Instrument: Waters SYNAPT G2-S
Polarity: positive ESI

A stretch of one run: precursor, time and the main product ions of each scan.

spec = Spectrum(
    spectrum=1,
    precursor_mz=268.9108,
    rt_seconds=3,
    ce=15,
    peakList={234.9492: 2773, 227.8784: 2773, 217.8810: 2437, 210.8805: 10000, 195.1227: 2095, 192.8711: 4048, 186.8804: 1848, 185.7974: 1848, 180.2009: 1932, 168.8806: 2688, 164.9276: 2522, 156.1556: 3276, 150.9170: 3613, 141.0748: 1927, 134.9042: 1932, 126.9788: 2688, 124.9344: 2942, 102.9491: 2522}
)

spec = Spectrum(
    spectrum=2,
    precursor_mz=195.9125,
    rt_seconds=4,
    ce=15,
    peakList={173.9453: 2419, 158.9605: 2683, 156.9595: 1947, 152.8198: 3171, 138.9623: 10000, 138.9530: 7559, 136.9343: 6099, 122.9149: 1708, 120.9556: 6831, 118.9282: 2317, 118.9197: 2683}
)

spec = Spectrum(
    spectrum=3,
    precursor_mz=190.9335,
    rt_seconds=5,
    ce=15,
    peakList={168.9260: 6665, 135.0453: 6001, 134.8940: 8442, 132.9054: 10000, 119.0745: 4221, 105.9641: 3110, 101.9418: 3333, 100.9289: 6221}
)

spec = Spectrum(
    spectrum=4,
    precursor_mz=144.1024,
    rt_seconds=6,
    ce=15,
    peakList={144.1022: 10000, 104.0124: 9937}
)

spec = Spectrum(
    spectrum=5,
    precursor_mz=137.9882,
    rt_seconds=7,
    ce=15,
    peakList={136.0975: 4680, 136.0419: 4255, 128.1698: 3403, 128.1538: 5107, 125.8483: 3831, 101.0010: 10000}
)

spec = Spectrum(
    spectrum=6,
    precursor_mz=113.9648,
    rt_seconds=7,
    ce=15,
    peakList={113.7713: 10000}
)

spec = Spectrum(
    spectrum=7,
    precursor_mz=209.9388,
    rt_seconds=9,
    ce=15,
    peakList={191.9382: 3020, 191.8728: 3438, 169.9062: 3438, 168.9260: 2291, 167.9189: 3542, 152.9204: 1666, 151.9151: 2396, 151.8987: 3333, 150.9142: 10000, 150.9055: 1979, 150.8968: 2188, 149.9083: 3750, 138.9639: 3020, 133.9040: 4688, 132.9064: 8359, 127.8942: 1666, 122.9706: 2084, 108.0710: 1562}
)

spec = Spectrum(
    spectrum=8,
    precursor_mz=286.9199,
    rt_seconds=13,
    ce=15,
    peakList={250.9009: 1954, 237.7750: 1113, 230.8799: 693, 229.8818: 753, 229.8749: 1741, 228.9758: 643, 228.8820: 661, 227.8836: 6504, 212.8901: 767, 212.8673: 1361, 210.8824: 2722, 210.8728: 1781, 209.8741: 10000, 193.8702: 1138, 192.8673: 1395, 172.9048: 1014, 166.9299: 891, 113.9087: 916}
)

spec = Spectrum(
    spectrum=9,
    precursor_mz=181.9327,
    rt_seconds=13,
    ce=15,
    peakList={116.9306: 10000}
)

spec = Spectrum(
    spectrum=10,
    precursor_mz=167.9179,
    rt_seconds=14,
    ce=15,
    peakList={153.0671: 4324, 152.0624: 10000, 135.9053: 3784, 134.9412: 4324, 131.0799: 7568}
)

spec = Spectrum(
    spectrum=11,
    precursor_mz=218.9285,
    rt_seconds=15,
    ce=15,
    peakList={196.9825: 2316, 191.8486: 2947, 191.7756: 2421, 169.9349: 2842, 168.0399: 5684, 163.9093: 8315, 144.9845: 2842, 136.9340: 7368, 134.0579: 3052, 133.9123: 10000, 132.0836: 2947, 128.0598: 3684, 118.9172: 2211, 115.0513: 5054, 111.9278: 4631, 105.8869: 3789, 103.0673: 2316, 102.1331: 4736}
)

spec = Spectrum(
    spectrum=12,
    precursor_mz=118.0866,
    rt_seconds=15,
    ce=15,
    peakList={100.6169: 10000}
)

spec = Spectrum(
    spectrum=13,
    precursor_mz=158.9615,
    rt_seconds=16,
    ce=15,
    peakList={148.0903: 4221, 145.9128: 10000, 145.0635: 3333, 130.0777: 6890}
)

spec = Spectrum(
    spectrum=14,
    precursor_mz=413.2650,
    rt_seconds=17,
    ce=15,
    peakList={350.7628: 5955, 326.8025: 5476, 323.2841: 6193, 319.8974: 10000, 310.8498: 6193, 301.1440: 5476, 290.8570: 5717, 285.8542: 7383, 266.2912: 5000, 250.8402: 5000, 249.8336: 8810, 240.8698: 6669, 239.9672: 9524, 196.8913: 5717, 185.0330: 8810, 170.0014: 6669, 134.9083: 7859, 132.8878: 6193}
)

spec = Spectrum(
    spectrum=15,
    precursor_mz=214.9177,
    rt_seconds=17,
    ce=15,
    peakList={198.9982: 2419, 180.9834: 4517, 174.9960: 3384, 155.8616: 10000, 151.9658: 2258, 151.9146: 2581, 149.9089: 3059, 149.9029: 3069, 136.9338: 4194, 132.9021: 5483, 124.9702: 4517, 121.9512: 3833, 121.1019: 3547, 121.0557: 5483, 118.9227: 4194}
)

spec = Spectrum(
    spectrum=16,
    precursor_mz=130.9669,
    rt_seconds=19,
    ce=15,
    peakList={120.4161: 10000, 109.8638: 8887}
)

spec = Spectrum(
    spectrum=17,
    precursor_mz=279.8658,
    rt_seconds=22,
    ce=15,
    peakList={213.8798: 1569, 209.8752: 10000, 202.0485: 1863, 201.0437: 9116, 193.9365: 2255, 184.9016: 1863, 175.8707: 1960, 174.8759: 1569, 171.0373: 2646, 169.8881: 2255, 156.0763: 2632, 154.9739: 3137, 149.9825: 1960, 148.9086: 2744, 134.9172: 1569, 134.0981: 1471, 130.9068: 1471, 115.0764: 1569}
)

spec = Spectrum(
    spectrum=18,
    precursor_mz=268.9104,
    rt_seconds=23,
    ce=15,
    peakList={261.1429: 3142, 260.3121: 3142, 234.9475: 4380, 228.8950: 3142, 221.8344: 2952, 210.8806: 10000, 210.1216: 2190, 204.2147: 2095, 193.9734: 4666, 192.9410: 3523, 178.8273: 3142, 169.9793: 3237, 167.9176: 3428, 166.9327: 5903, 149.9067: 3611, 135.9785: 2095, 128.8722: 2952, 117.1024: 2571}
)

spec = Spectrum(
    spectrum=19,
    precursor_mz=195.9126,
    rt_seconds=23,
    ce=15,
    peakList={175.9437: 1240, 172.1898: 1818, 155.9744: 1736, 155.0895: 2976, 154.8976: 1322, 138.9657: 1322, 136.9314: 1488, 122.9487: 1157, 120.9541: 10000, 118.9216: 5410, 100.8574: 1736}
)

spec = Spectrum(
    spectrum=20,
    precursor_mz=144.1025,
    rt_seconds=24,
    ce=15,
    peakList={144.0995: 10000}
)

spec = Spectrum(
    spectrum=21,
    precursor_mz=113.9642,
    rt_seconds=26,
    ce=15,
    peakList={106.8575: 10000, 102.3475: 5737}
)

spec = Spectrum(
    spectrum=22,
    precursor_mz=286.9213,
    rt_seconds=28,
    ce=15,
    peakList={273.2018: 1053, 251.8980: 832, 250.8991: 859, 246.8931: 1053, 229.8819: 1053, 227.8844: 1824, 218.9178: 721, 211.8688: 1539, 210.8755: 1511, 209.8741: 10000, 205.8608: 776, 186.9052: 776, 182.8771: 638, 180.9224: 749, 166.9294: 610, 150.9154: 2329, 135.0105: 1331, 114.9594: 1692}
)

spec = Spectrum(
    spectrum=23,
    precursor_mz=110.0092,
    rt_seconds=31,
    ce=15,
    peakList={102.9749: 10000}
)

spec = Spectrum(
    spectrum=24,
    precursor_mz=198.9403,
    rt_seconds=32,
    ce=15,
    peakList={163.9634: 1406, 161.9843: 1797, 158.9285: 1797, 156.0435: 2188, 144.9844: 1562, 140.9170: 5137, 138.9232: 3359, 133.9468: 2734, 131.9199: 1641, 130.9351: 1484, 128.9702: 3359, 127.9756: 2106, 126.9757: 2031, 124.9412: 6719, 120.9550: 1328, 112.9242: 2188, 108.9624: 10000, 102.9453: 1310}
)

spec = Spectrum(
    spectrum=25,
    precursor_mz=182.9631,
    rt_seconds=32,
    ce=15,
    peakList={161.9364: 3240, 158.9280: 3579, 150.0145: 3921, 148.0390: 3069, 147.9633: 5112, 145.9709: 5098, 144.9934: 3962, 144.9876: 4353, 143.9778: 5625, 142.0733: 6284, 139.9621: 5796, 131.9073: 3240, 126.9745: 10000, 116.9911: 8862, 109.9664: 3018, 108.9597: 3240, 100.9537: 4092, 100.9318: 3411}
)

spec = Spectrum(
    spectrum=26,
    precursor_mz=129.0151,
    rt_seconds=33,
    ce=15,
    peakList={115.8719: 1473, 112.9243: 10000}
)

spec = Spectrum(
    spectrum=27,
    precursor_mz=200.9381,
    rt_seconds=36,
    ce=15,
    peakList={142.9271: 2969, 139.9639: 2969, 137.0564: 5000, 102.9431: 10000}
)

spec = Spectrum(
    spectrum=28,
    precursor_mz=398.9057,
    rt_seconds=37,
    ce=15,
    peakList={354.7904: 3369, 333.9895: 1675, 320.8097: 1646, 308.8475: 1605, 282.8386: 2167, 278.9419: 1484, 260.8498: 1819, 245.8805: 1364, 234.9954: 1364, 222.8914: 1484, 218.8655: 1992, 196.8807: 6123, 196.8692: 6313, 182.9005: 1251, 182.8954: 1225, 180.9057: 1670, 180.8972: 10000, 133.9082: 1605}
)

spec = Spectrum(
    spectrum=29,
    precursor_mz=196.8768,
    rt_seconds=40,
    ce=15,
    peakList={114.0685: 6841, 110.0811: 10000, 100.0386: 6577}
)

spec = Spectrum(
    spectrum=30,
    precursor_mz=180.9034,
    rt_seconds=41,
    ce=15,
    peakList={180.9021: 5771, 154.0462: 10000, 133.0288: 9229}
)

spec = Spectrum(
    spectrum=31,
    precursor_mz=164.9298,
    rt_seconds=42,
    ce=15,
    peakList={161.6700: 5371, 145.3405: 3521, 141.3945: 7964, 123.0567: 4253, 122.2156: 2593, 107.5311: 10000, 100.1133: 4075}
)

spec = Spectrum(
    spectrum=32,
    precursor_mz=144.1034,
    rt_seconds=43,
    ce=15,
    peakList={144.1027: 10000, 102.0558: 197}
)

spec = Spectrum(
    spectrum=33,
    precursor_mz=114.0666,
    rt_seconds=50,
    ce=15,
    peakList={114.0661: 10000}
)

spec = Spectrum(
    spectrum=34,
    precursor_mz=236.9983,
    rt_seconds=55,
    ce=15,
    peakList={203.9844: 5161, 195.1198: 5967, 192.0638: 10000, 178.0974: 5000, 177.9720: 8550, 165.0595: 5000, 153.0705: 4678, 152.8442: 6772, 148.0341: 5161, 136.9336: 5879, 136.9294: 4851, 135.0678: 8228, 134.0593: 7095, 126.1040: 7744, 123.9493: 9194, 122.0617: 7095, 119.0903: 5161, 110.0347: 5483}
)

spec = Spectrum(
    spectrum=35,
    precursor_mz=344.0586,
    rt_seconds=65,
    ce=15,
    peakList={344.0611: 4407, 225.1394: 3560, 202.9760: 5254, 201.1043: 2798, 185.9835: 2881, 176.9888: 3052, 168.1061: 3833, 155.0177: 5000, 152.0341: 3135, 150.0928: 7290, 143.1879: 4153, 136.9307: 10000, 136.0769: 4221, 136.0274: 2627, 127.9558: 2627, 125.0235: 5244, 124.9893: 3306, 108.0443: 4661}
)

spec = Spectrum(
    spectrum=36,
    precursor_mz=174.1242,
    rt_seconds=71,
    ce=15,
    peakList={174.1261: 10000, 172.0661: 2074, 167.9134: 1777, 164.1057: 2148, 163.9734: 1185, 161.0716: 1247, 155.1577: 1260, 138.0022: 1852, 136.9337: 2666, 136.0757: 1407, 133.0743: 1997, 132.0445: 1482, 122.9426: 2074, 120.0828: 1825, 120.0786: 1360, 118.9180: 1555, 116.9118: 2148, 107.8523: 1165}
)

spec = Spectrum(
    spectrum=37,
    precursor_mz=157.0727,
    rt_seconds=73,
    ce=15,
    peakList={157.0744: 10000, 154.0652: 2632, 130.0616: 8687, 129.0767: 1974, 128.1073: 3816, 128.0671: 2083, 128.0200: 3027, 126.0277: 2500, 125.0693: 2106, 115.1321: 6055, 115.0512: 3157, 113.9627: 2500, 112.0760: 5396, 100.0784: 2991}
)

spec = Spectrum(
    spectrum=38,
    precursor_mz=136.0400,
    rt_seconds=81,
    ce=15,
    peakList={110.0575: 9546, 108.0696: 10000}
)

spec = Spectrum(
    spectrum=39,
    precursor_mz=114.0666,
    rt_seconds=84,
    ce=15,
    peakList={114.0666: 6167, 100.8344: 10000}
)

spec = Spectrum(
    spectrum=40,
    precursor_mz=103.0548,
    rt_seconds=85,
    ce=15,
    peakList={103.0541: 10000}
)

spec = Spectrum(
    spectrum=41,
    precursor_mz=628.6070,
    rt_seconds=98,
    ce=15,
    peakList={599.0692: 10000, 520.1995: 5063, 452.2193: 4177, 448.9989: 4304, 431.0911: 4937, 419.0115: 7344, 414.9197: 4177, 384.9658: 4937, 384.0630: 5825, 364.1002: 3796, 353.0633: 8228, 351.7653: 3923, 285.0049: 4431, 275.8772: 4937, 265.0517: 3796, 199.1257: 4558, 182.9720: 6836, 136.0493: 5439}
)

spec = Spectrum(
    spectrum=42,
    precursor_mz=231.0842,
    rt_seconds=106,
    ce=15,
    peakList={219.0528: 3838, 218.0810: 1754, 217.1011: 2483, 216.1025: 3115, 204.1017: 2031, 185.1286: 1760, 184.0983: 2529, 151.0564: 2671, 150.0560: 10000, 145.0773: 4875, 143.0738: 2212, 142.0693: 1760, 133.0752: 2031, 130.0625: 2571, 128.0628: 1805, 122.0578: 1858, 107.0522: 2512, 103.0565: 3928}
)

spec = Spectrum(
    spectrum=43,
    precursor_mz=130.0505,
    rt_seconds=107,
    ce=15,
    peakList={118.0679: 3601, 118.0526: 8794, 109.0812: 2651, 107.0496: 2289, 103.0540: 10000, 102.0484: 1807}
)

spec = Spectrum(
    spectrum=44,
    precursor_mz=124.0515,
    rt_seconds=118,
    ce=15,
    peakList={124.0505: 6836, 108.0715: 10000}
)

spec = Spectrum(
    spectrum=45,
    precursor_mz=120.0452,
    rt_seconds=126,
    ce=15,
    peakList={120.0472: 10000, 103.0530: 9092}
)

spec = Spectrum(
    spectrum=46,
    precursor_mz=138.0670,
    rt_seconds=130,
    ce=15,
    peakList={138.0639: 6128, 122.0358: 5425, 114.0445: 10000, 109.0289: 6313}
)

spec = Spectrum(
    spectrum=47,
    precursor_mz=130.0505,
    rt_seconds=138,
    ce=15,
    peakList={130.0521: 9126, 126.0472: 7183, 118.0502: 2717, 105.0665: 2913, 105.0360: 5225, 103.0583: 1843, 103.0535: 10000, 102.0460: 3105, 101.0283: 3301}
)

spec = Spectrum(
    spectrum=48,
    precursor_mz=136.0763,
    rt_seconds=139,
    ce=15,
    peakList={105.0326: 10000}
)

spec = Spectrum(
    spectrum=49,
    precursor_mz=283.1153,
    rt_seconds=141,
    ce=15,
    peakList={283.1163: 10000, 270.0707: 1158, 240.1046: 1179, 223.1060: 1394, 202.1066: 1201, 192.0885: 1482, 172.0797: 1072, 170.0472: 1094, 169.8711: 1587, 167.0847: 1459, 152.0165: 1201, 140.9840: 1072, 137.0606: 1952, 131.0479: 1844, 130.0642: 1394, 128.0642: 1630, 124.0091: 1711, 120.0832: 1608}
)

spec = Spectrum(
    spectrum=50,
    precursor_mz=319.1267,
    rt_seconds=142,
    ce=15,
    peakList={317.0846: 4678, 310.1812: 4678, 266.0266: 4128, 247.0895: 4221, 228.1432: 6055, 216.1047: 5781, 197.1154: 4678, 193.0525: 5596, 192.9944: 5044, 158.0617: 6055, 153.0050: 4404, 152.9640: 6870, 147.0468: 5415, 145.0305: 4771, 137.0627: 7891, 130.0638: 10000, 129.0684: 4678, 115.0549: 5229}
)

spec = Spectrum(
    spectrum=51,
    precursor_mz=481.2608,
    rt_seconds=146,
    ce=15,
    peakList={481.2614: 10000}
)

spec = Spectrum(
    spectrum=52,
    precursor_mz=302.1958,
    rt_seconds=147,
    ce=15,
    peakList={302.1971: 10000, 287.0841: 1128, 287.0568: 727, 247.0895: 786, 243.1223: 787, 237.1035: 801, 186.0594: 712, 174.0201: 1009, 159.0136: 771, 144.1066: 821, 144.1013: 2220, 143.0791: 828, 143.0470: 935, 131.0686: 1113, 130.0647: 2107, 128.0626: 1232, 117.0687: 1024, 115.0560: 1232}
)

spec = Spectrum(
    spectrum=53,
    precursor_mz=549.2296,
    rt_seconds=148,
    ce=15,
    peakList={549.2318: 10000, 404.1111: 7222, 374.1606: 6831, 373.0837: 9546, 364.9765: 5542, 350.9707: 5415, 347.1624: 5674, 300.0137: 6318, 291.2157: 6445, 283.1269: 5371, 283.1149: 7285, 261.1343: 5415, 258.0812: 8037, 258.0427: 8638, 241.0618: 5674, 177.0549: 7480, 144.0452: 7734, 133.0531: 7734}
)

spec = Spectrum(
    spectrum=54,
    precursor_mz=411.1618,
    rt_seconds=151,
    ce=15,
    peakList={411.1675: 207, 411.1572: 655, 325.1109: 208, 237.0765: 603, 237.0475: 204, 236.1337: 1504, 235.1305: 10000, 235.0287: 277, 219.1485: 424, 211.1127: 232, 157.1019: 244, 145.0296: 289}
)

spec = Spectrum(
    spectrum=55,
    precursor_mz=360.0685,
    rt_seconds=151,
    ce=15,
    peakList={344.1508: 6323, 312.8463: 7471, 299.9639: 4712, 240.0897: 5171, 214.0583: 4482, 203.0172: 4482, 202.0334: 4941, 200.0690: 5747, 188.0712: 5630, 182.1066: 4138, 167.0595: 4597, 165.0651: 4712, 159.9962: 4712, 159.0822: 5400, 153.0370: 4138, 126.9729: 5601, 120.0821: 6406, 117.0342: 10000}
)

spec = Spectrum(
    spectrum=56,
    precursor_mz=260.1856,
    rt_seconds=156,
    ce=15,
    peakList={218.0772: 4680, 217.1052: 4255, 200.0712: 6807, 188.0797: 4363, 180.0393: 5640, 171.0920: 4363, 171.0289: 4255, 159.1192: 6172, 147.0827: 4468, 146.0598: 4893, 145.0651: 5425, 140.0656: 6704, 128.0634: 4788, 122.0598: 4131, 117.0696: 6807, 115.0565: 4893, 107.0504: 4575, 105.0699: 10000}
)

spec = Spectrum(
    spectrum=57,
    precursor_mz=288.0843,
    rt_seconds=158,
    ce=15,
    peakList={288.0868: 7896, 245.1311: 3096, 242.0490: 3872, 241.9284: 3677, 215.1065: 3999, 201.0529: 3743, 201.0088: 3743, 197.0748: 3354, 171.0640: 5239, 170.0638: 7378, 170.0585: 6992, 161.0283: 3743, 155.0379: 5483, 142.0655: 3381, 137.1444: 4839, 131.0874: 3291, 121.9933: 4646, 115.0559: 10000}
)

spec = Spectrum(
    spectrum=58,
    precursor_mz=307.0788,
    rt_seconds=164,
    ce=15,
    peakList={250.8996: 430, 226.9680: 1591, 209.0153: 261, 181.0201: 550, 165.9924: 646, 165.0213: 970, 164.0105: 762, 163.0076: 9048, 161.9974: 312, 149.1288: 270, 148.9865: 420, 148.0144: 338, 147.9838: 10000, 147.0123: 4126, 144.9966: 604, 144.0384: 343, 135.0839: 251, 119.9884: 251}
)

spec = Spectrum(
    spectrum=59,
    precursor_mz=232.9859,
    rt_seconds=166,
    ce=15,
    peakList={219.0523: 3999, 218.7898: 3652, 157.1069: 7563, 153.1334: 3564, 153.0273: 7129, 148.8527: 3826, 146.0671: 4175, 139.0753: 4087, 137.0568: 4175, 131.0710: 5659, 130.0674: 10000, 128.0636: 3999, 127.0563: 4783, 125.9359: 5220, 124.0797: 3652, 123.8871: 3564, 117.0712: 4260, 116.0649: 3564}
)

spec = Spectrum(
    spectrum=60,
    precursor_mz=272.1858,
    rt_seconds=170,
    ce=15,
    peakList={235.0274: 10000, 220.0044: 2595, 219.9996: 1384, 193.0204: 1761, 191.0754: 1613, 191.0391: 1787, 190.9793: 4434, 189.9692: 2333, 187.1134: 1713, 187.0773: 2058, 183.0237: 1564, 181.0865: 1439, 176.0168: 1663, 174.0000: 5283, 163.0082: 4778, 160.9907: 2979, 147.9851: 2952, 130.9798: 1710}
)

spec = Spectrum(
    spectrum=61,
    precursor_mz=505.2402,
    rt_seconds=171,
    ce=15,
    peakList={505.2391: 10000, 333.1633: 286, 333.0746: 247, 330.1305: 454, 329.1339: 264, 322.1108: 275, 314.9869: 415, 294.9553: 292, 283.0713: 297, 277.0839: 241, 266.0724: 410, 257.0052: 410, 235.0279: 421, 232.1203: 325, 224.0124: 280, 190.9789: 297, 147.9849: 280, 110.9772: 258}
)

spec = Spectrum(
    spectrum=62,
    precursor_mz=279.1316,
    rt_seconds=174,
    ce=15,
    peakList={273.7616: 5137, 270.2471: 4280, 262.1045: 4023, 210.0647: 3853, 201.0484: 8311, 199.0454: 4966, 198.0800: 4194, 193.0383: 4194, 180.0694: 10000, 160.8479: 4023, 159.0282: 4707, 151.0462: 4109, 143.9628: 5737, 140.9891: 3767, 119.0174: 5220, 111.8961: 3853, 110.9764: 3938, 103.0536: 5649}
)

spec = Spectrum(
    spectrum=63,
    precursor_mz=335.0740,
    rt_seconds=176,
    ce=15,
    peakList={309.1014: 6626, 308.1075: 4819, 257.0496: 5542, 245.0884: 5781, 206.0591: 5420, 199.0187: 6504, 176.0152: 5059, 172.0887: 4819, 168.0712: 4700, 163.0065: 5303, 161.9744: 5903, 159.1525: 4939, 158.0173: 5664, 150.1323: 6504, 145.1038: 10000, 137.0594: 6143, 130.0642: 7471, 120.0811: 8677}
)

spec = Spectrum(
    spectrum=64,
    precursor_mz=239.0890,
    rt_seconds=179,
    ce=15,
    peakList={224.0211: 3501, 219.0695: 4102, 201.1479: 3401, 197.0591: 6802, 193.0341: 3101, 184.1108: 5498, 178.0855: 3999, 169.0660: 3201, 160.1113: 3301, 151.0552: 5601, 149.0986: 7524, 147.1151: 3201, 140.0642: 3701, 134.9388: 3396, 134.0956: 10000, 133.1036: 3525, 130.0696: 3201, 110.9902: 4099}
)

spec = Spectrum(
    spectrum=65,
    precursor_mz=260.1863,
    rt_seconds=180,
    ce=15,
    peakList={234.0899: 2954, 205.0550: 2374, 203.0374: 2374, 181.0862: 2142, 181.0556: 10000, 179.0389: 6021, 174.0692: 3706, 173.0610: 3242, 165.0231: 2605, 160.0773: 5151, 153.0230: 2583, 151.0763: 2358, 149.0634: 2142, 138.9986: 2200, 133.0667: 2258, 128.0649: 2026, 127.0520: 2756, 118.9231: 2142}
)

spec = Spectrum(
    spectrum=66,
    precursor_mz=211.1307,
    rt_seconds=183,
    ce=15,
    peakList={211.1304: 7251, 191.7731: 8999, 185.0950: 9751, 181.0571: 5249, 169.1050: 6001, 169.0530: 5752, 167.0396: 5249, 164.0717: 10000, 158.0734: 6499, 153.0556: 9248, 151.0602: 6001, 144.0891: 6982, 137.9633: 5249, 117.0714: 5000, 110.0606: 6499, 110.0208: 5249, 109.0423: 8999, 105.9608: 9233}
)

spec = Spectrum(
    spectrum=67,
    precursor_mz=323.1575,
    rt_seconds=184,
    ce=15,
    peakList={323.1599: 10000, 281.0709: 4158, 234.9680: 3430, 226.1053: 9673, 226.1002: 4590, 218.0100: 4470, 203.0721: 4678, 195.0038: 3328, 184.1131: 4368, 170.1127: 3950, 165.0688: 6133, 157.0041: 3848, 147.0128: 4055, 138.9841: 3430, 138.0548: 6357, 132.0527: 3430, 131.0867: 3328, 112.9177: 4055}
)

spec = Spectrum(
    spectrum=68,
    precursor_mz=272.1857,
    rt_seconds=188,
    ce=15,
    peakList={243.1210: 5000, 232.0227: 7124, 217.0172: 10000, 201.0106: 4875, 191.9856: 9126, 190.9829: 4546, 190.9788: 4661, 189.9690: 9126, 186.9835: 4500, 185.9136: 4875, 180.1606: 5376, 178.0788: 8501, 172.0856: 4875, 165.0206: 5249, 157.0966: 4875, 156.0765: 4500, 129.0922: 4751, 117.0678: 5625}
)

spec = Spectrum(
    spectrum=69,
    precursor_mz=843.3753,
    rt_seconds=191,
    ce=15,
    peakList={843.3734: 10000, 839.8713: 1455, 839.8490: 1764, 839.3618: 2139, 839.1193: 1654, 836.6301: 2117, 833.7783: 1058, 832.8653: 992, 758.5654: 992, 732.2992: 1168, 718.8699: 1808, 718.0570: 1543, 672.4760: 1256, 593.7853: 1323, 504.6987: 1146, 487.8678: 970, 281.0453: 948, 178.0010: 1036}
)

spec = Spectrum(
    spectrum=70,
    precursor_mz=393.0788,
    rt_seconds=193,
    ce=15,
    peakList={300.1404: 3679, 295.1963: 10000, 273.9857: 4023, 265.0447: 4597, 259.1022: 3679, 249.0987: 3794, 224.1321: 4023, 220.0963: 8149, 219.0658: 8638, 206.9968: 3909, 191.1484: 3679, 189.9746: 3679, 174.0677: 3794, 169.0343: 5288, 149.0224: 4368, 134.9896: 3562, 133.1001: 5171, 128.0502: 3562}
)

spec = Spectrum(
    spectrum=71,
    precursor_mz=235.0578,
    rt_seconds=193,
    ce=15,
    peakList={206.0797: 4934, 179.0005: 4360, 177.1287: 4360, 167.9172: 5967, 151.0579: 4360, 147.8716: 4246, 139.0768: 4016, 134.0629: 4705, 133.9116: 4993, 133.9048: 4185, 132.9048: 10000, 132.9009: 6060, 130.0660: 5967, 127.8868: 5737, 127.0537: 4360, 120.0460: 5391, 108.0457: 4934, 106.0652: 5737}
)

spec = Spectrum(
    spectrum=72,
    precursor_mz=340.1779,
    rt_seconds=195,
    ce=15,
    peakList={329.2639: 4983, 312.9807: 4570, 310.7521: 5239, 309.2638: 4666, 289.6898: 3713, 273.2320: 3809, 271.7817: 4666, 259.8974: 4856, 240.8216: 4761, 231.7351: 10000, 229.9863: 4666, 196.0184: 4666, 175.0113: 4285, 165.0474: 4951, 147.0444: 4094, 138.0547: 6001, 115.0572: 4934, 105.0337: 4094}
)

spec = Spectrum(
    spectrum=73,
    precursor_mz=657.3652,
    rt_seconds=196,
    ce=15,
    peakList={657.3660: 10000, 588.1255: 976, 550.9590: 602, 549.9348: 727, 483.1637: 727, 443.4497: 602, 441.9443: 768, 358.0923: 644, 358.0371: 831, 345.9978: 665, 327.2133: 831, 325.9758: 872, 292.0511: 602, 289.7269: 955, 265.2565: 893, 225.1017: 955, 176.0704: 1329, 105.0911: 623}
)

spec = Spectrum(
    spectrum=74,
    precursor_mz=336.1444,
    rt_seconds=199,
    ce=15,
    peakList={336.1421: 2563, 316.1081: 881, 277.0709: 2432, 256.1684: 841, 255.0150: 841, 253.1130: 901, 247.0900: 1287, 193.0500: 3484, 192.0079: 761, 189.1203: 981, 187.9792: 781, 181.9775: 781, 181.9005: 921, 180.9174: 821, 175.0402: 1522, 145.0141: 1241, 125.0238: 10000, 105.0681: 741}
)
